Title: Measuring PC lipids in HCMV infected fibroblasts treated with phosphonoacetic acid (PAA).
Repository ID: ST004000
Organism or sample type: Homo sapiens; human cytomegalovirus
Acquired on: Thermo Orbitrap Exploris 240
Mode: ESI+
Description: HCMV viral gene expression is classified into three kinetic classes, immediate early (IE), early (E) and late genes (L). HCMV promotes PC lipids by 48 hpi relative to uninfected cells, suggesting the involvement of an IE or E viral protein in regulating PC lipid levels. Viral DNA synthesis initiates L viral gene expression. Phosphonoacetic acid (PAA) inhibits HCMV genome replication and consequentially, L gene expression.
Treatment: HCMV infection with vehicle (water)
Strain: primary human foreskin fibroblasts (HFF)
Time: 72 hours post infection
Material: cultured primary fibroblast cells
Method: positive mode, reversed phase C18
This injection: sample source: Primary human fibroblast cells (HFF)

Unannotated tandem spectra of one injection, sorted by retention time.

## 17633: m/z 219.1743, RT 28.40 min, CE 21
[74.9319(6) 166.1146(6) 201.0688(8) 219.1742(100)]

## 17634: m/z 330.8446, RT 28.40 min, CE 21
[61.0285(49) 71.9920(53) 149.0367(47) 158.8979(43) 164.7962(42) 173.8118(46) 299.0728(45) 330.8437(100)]

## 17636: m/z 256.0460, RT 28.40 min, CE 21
[53.9807(8) 194.0090(83) 226.1638(8) 256.0456(100)]

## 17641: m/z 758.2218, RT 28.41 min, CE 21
[84.0584(2) 149.0450(7) 168.1462(2) 184.0735(3) 203.0857(14) 221.0842(5) 225.0427(3) 239.0948(6) 254.0892(2) 274.1082(2) 281.0507(13) 299.0616(21) 314.1100(2) 341.0180(7) 355.0691(13) 359.0279(14) 415.0362(11) 429.0892(12) 503.1086(12) 558.1463(2) 610.9827(2) 758.2217(100)]

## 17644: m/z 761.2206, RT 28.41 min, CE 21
[104.0965(6) 130.8438(8) 184.0733(34) 234.8033(7) 283.2413(7) 299.0614(8) 356.0228(6) 485.4924(7) 509.0240(6) 575.6611(7) 761.2206(100)]

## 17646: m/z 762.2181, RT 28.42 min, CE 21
[91.0909(13) 184.0734(25) 631.8198(13) 762.2193(100)]

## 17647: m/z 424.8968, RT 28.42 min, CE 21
[57.9393(38) 158.9641(100) 159.1295(52) 424.8970(91)]

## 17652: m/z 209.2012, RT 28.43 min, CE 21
[106.8847(2) 107.9732(2) 152.9935(2) 203.0852(11) 209.2012(100)]

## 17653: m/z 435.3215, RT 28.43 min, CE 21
[52.9067(80) 84.8808(94) 85.9993(95) 139.0641(97) 146.8446(89) 322.3182(100) 334.6700(91) 412.6584(84)]

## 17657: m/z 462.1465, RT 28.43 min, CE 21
[134.9347(76) 159.8704(92) 205.8863(100) 273.9650(98)]

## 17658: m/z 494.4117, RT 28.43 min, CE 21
[54.2642(84) 63.2556(76) 63.5721(82) 63.7252(76) 83.1773(83) 106.3680(82) 116.6459(86) 154.8656(77) 157.3743(76) 162.1639(87) 175.9332(100) 199.7191(75) 235.4802(75)]

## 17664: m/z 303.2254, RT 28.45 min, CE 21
[102.1277(100) 102.1371(26) 117.9994(25) 193.2432(28)]

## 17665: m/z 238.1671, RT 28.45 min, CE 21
[131.0856(19) 132.0888(18) 141.8631(8) 186.2343(7) 203.0853(47) 213.0029(7) 223.7563(11) 238.1672(100)]

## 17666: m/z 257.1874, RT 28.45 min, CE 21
[195.0119(13) 203.0850(58) 224.8823(10) 257.1873(100)]

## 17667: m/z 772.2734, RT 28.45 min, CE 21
[129.9700(32) 171.9416(43) 177.8287(32) 177.8397(36) 221.0833(37) 369.1217(34) 468.0708(35) 586.8195(38) 591.2555(34) 599.6929(41) 772.2738(100)]

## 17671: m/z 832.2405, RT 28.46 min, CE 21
[106.8992(4) 112.0681(5) 121.8967(5) 137.8678(4) 149.0454(5) 202.2453(5) 203.0855(31) 211.0919(5) 221.0848(9) 239.0953(12) 257.8372(6) 281.0512(9) 299.0617(17) 355.0698(59) 415.0366(10) 630.3218(6) 772.2428(5) 832.2398(100)]

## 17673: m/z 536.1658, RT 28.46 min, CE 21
[113.8943(16) 114.8482(13) 149.0455(17) 185.1021(15) 203.0855(100) 281.0515(19) 299.0618(24) 394.1617(14) 519.1447(17) 536.1653(30)]

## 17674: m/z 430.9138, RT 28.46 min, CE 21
[83.0545(21) 98.9841(28) 112.1481(17) 130.8885(16) 158.9641(79) 172.1783(17) 176.0401(16) 203.0853(100) 208.9536(33) 351.4291(18) 388.0724(18)]

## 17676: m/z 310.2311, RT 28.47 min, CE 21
[88.1226(21) 113.1001(21) 170.9467(21) 207.1858(44) 222.1233(20) 310.2325(100)]

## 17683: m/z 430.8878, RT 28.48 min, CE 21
[63.0896(41) 69.0322(32) 70.0076(32) 155.1568(33) 158.9640(100) 174.8814(30) 353.7105(33)]

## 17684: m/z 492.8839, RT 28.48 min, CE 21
[102.1277(100) 158.9641(12) 209.7907(7) 296.3553(5) 492.8832(9)]

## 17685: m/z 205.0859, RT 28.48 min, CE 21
[149.0234(100)]

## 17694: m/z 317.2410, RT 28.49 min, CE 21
[68.0080(31) 74.0417(32) 102.1278(100)]

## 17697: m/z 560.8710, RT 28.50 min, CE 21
[72.8595(73) 82.7175(78) 89.1875(73) 95.2886(73) 102.2575(65) 113.3619(71) 136.7753(71) 143.7733(72) 157.9680(74) 166.5151(83) 172.7439(66) 251.5201(77) 560.8668(100)]

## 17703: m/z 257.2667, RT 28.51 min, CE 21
[51.9437(6) 109.8482(6) 111.0202(7) 139.1214(6) 257.2670(100)]

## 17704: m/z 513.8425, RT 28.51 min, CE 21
[69.9873(14) 86.8996(13) 202.0780(100) 247.7592(13) 293.2416(19) 333.2407(14) 509.1172(18)]

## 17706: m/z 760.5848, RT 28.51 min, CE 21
[128.1630(22) 149.0446(44) 178.9921(20) 184.0737(64) 202.0779(100) 203.0846(25) 221.0848(29) 281.0512(64) 299.0618(100) 300.0627(42) 301.0628(25) 337.7946(21) 355.0695(33) 359.0283(58) 361.0259(29) 370.1165(21) 417.0351(49) 429.0884(47) 430.0902(43) 431.0870(28) 505.1057(43) 566.0027(22)]

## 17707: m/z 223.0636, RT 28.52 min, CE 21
[51.9813(17) 143.9641(17) 149.0236(23) 159.0277(17) 202.0776(85) 207.0332(21) 223.0632(100)]

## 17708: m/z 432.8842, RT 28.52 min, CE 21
[79.9277(24) 82.1008(28) 90.0939(21) 98.9843(31) 100.1226(22) 202.0782(100) 270.3165(23) 289.8367(22) 322.0794(24) 372.1616(21) 423.2650(25)]

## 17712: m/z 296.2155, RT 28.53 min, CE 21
[82.0423(5) 85.9232(5) 90.9765(26) 125.1073(21) 202.0778(26) 203.0847(6) 207.1852(44) 216.8370(5) 296.2152(100)]

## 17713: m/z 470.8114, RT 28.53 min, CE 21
[60.9158(20) 108.8740(17) 115.0188(17) 202.0779(100) 203.0852(18) 331.9556(16) 360.6816(17)]

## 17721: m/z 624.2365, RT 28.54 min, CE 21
[88.0495(15) 92.0606(17) 106.0847(17) 202.0775(100) 221.0846(20) 295.1041(19) 319.3169(18) 463.0475(16) 481.7573(19) 607.2114(22) 624.2355(52)]

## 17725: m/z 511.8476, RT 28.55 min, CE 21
[93.9004(20) 116.1516(18) 202.0776(100) 225.2016(14) 455.7771(16)]

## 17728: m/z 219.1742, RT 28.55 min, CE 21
[114.8606(5) 152.8073(5) 202.0780(22) 203.0850(7) 219.1743(100)]

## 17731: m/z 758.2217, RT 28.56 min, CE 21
[149.0447(7) 188.0560(2) 203.0852(17) 221.0843(5) 225.0429(5) 239.0952(6) 281.0507(15) 299.0617(32) 341.0178(8) 355.0698(15) 359.0279(14) 415.0366(16) 429.0892(18) 503.1065(11) 724.9797(2) 758.2212(100)]

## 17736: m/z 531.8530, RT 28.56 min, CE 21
[57.0800(41) 202.0897(100) 291.7273(39) 296.7006(41) 329.2667(37) 405.2273(49) 460.8253(47) 474.3058(42)]

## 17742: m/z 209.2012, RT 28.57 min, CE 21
[108.0897(2) 135.1171(2) 149.0233(4) 161.0378(2) 169.1754(2) 202.0897(5) 209.2011(100)]

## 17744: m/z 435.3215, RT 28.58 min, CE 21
[52.9851(87) 71.0623(100) 150.8693(97) 158.8480(91) 353.8500(90) 376.2594(91)]

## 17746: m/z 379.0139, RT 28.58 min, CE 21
[57.0803(23) 319.9646(39) 328.2678(25) 337.9740(43) 376.1868(27) 379.0141(100)]

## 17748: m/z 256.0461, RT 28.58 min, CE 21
[92.0613(8) 134.9753(8) 182.0688(7) 194.0092(64) 248.7196(10) 256.0457(100)]

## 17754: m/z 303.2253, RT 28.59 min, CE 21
[51.4991(15) 60.4365(13) 60.6611(13) 63.5185(13) 67.5483(15) 68.6028(12) 69.8686(13) 78.3267(13) 90.7920(13) 96.8933(15) 101.2340(12) 102.1279(33) 149.2311(13) 199.6176(12) 203.0849(100)]

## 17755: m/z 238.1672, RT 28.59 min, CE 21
[90.0825(7) 106.8600(7) 131.0856(20) 132.0890(23) 238.1670(100)]

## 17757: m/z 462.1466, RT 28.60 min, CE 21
[59.9205(85) 164.0493(92) 190.8743(100) 229.2110(96)]

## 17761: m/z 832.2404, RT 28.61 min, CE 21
[149.0448(6) 221.0847(12) 239.0947(9) 281.0518(12) 299.0624(20) 355.0694(50) 360.6804(5) 415.0356(9) 421.4122(5) 429.0883(8) 745.0742(5) 832.2418(100)]

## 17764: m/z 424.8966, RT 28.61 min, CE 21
[120.0059(67) 158.9643(100) 201.8960(47) 253.0997(52) 424.8962(87)]

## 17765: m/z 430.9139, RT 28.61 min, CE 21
[98.9844(50) 100.0166(26) 158.9642(100) 242.9924(30) 264.0040(28) 268.0375(29)]

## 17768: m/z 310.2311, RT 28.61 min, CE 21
[101.0812(18) 112.0190(20) 140.8903(17) 177.0569(18) 198.0921(18) 207.1854(49) 249.1766(17) 300.6780(19) 305.7566(20) 310.2299(100)]

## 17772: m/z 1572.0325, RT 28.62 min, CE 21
[155.5937(96) 157.9410(100) 211.4716(93) 281.7968(84) 288.6200(85) 461.3477(95) 566.7932(89) 628.1280(86)]

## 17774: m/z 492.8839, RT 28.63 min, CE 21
[102.1277(100) 123.0599(5) 449.4933(5)]

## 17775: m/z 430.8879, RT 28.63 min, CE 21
[98.9842(48) 158.9640(100) 211.9954(35) 430.8874(51)]

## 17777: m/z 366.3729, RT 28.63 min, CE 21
[65.9801(18) 154.9110(18) 194.0196(21) 203.0857(100) 203.1998(19) 235.7387(17) 360.1499(18) 366.3730(95)]

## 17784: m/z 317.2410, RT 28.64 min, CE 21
[55.9549(24) 102.1278(100) 201.1895(23) 218.7840(25)]

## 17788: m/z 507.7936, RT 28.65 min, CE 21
[214.0089(68) 354.6750(77) 355.2079(100) 356.2151(69) 383.2610(71) 426.6746(68)]

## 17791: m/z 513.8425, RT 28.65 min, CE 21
[61.3700(88) 72.2285(85) 78.1674(99) 92.5664(83) 109.8100(93) 112.7812(100) 150.4953(87) 160.8025(80) 229.3459(86) 259.4890(94) 375.0630(82) 457.6039(88)]

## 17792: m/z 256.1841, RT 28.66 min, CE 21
[122.1342(2) 194.0093(12) 197.9353(1) 256.1841(100)]

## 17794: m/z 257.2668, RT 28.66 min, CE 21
[170.0498(8) 203.0850(47) 257.2667(100)]

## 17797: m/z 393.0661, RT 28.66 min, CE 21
[67.9444(16) 71.0856(20) 149.0231(77) 150.0271(37) 203.0855(100) 308.9732(18)]

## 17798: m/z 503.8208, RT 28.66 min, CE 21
[65.0124(75) 98.8576(76) 104.1362(80) 180.2069(80) 215.8682(83) 304.1926(100) 331.7575(94) 350.0565(86) 436.3660(69) 468.5591(76)]

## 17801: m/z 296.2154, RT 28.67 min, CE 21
[87.0697(7) 90.9768(21) 108.9258(6) 125.1073(34) 139.8599(6) 146.0525(8) 207.1861(42) 296.2158(100)]

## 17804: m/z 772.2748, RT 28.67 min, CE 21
[114.0200(42) 140.9920(46) 175.8560(46) 221.0852(50) 254.9692(45) 257.7177(55) 295.1027(63) 402.3092(49) 625.1276(62) 640.8713(47) 689.2751(49) 690.8207(47) 772.2723(100)]

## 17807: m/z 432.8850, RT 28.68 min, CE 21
[98.9840(97) 313.1611(69) 345.2223(75) 423.2324(80) 432.8822(100)]

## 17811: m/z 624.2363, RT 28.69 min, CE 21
[71.0924(33) 112.0048(31) 221.0850(44) 231.0552(30) 239.0949(42) 293.1497(31) 295.1046(54) 369.1212(39) 491.3013(30) 595.3975(32) 624.2331(100)]

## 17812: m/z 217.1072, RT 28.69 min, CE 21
[66.9795(5) 80.0234(6) 80.9480(6) 82.9851(5) 93.9056(5) 96.8545(5) 127.9035(6) 155.0704(22) 173.0814(16) 203.0853(30) 217.1060(100)]
